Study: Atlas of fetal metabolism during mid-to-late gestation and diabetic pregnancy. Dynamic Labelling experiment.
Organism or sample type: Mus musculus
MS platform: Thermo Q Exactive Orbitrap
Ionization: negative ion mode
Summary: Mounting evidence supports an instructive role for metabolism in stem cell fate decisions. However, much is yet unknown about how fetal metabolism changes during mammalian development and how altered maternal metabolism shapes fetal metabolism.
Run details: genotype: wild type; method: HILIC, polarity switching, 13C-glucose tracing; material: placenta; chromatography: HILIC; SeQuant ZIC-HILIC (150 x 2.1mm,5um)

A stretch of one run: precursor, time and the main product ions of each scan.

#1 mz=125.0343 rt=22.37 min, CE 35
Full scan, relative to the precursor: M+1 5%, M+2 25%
ProductMz abundance
67.0287 411
101.9672 199
116.9092 258
125.0342 999

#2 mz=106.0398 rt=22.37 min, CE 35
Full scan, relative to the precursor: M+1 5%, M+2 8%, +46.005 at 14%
ProductMz abundance
64.0178 57
65.0132 144
87.9242 48
90.1188 52
106.0397 999

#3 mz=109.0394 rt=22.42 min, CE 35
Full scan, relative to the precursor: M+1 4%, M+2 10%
ProductMz abundance
59.2420 504
60.1584 689
68.0128 999
73.1115 551
75.9741 555
104.2987 571

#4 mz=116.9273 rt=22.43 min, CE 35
ProductMz abundance
60.9918 8
73.0281 44
99.9244 228
116.9272 999

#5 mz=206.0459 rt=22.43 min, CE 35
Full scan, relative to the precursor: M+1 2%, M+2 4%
ProductMz abundance
79.9559 53
166.0532 999

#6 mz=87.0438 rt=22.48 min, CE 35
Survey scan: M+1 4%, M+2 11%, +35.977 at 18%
ProductMz abundance
58.8192 999
61.7977 826
65.3115 983

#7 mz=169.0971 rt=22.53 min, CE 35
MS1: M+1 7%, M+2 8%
ProductMz abundance
71.0124 34
71.0292 18
82.0283 23
125.0958 69
141.9989 18
169.0972 999

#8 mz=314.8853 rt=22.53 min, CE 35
ProductMz abundance
274.8931 119
296.8747 919
314.8850 999

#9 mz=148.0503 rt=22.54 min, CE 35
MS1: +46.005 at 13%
ProductMz abundance
57.9486 471
74.0802 525
79.9557 999
112.1166 579
121.0283 908

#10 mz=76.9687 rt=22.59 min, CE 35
ProductMz abundance
58.9706 21
59.9658 5
76.9687 999

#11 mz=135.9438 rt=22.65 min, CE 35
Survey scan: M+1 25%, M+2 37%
ProductMz abundance
73.9872 38
82.0659 44
109.9407 999
135.9439 700

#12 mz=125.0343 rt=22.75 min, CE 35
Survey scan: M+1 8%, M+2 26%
ProductMz abundance
67.0285 151
125.0342 999
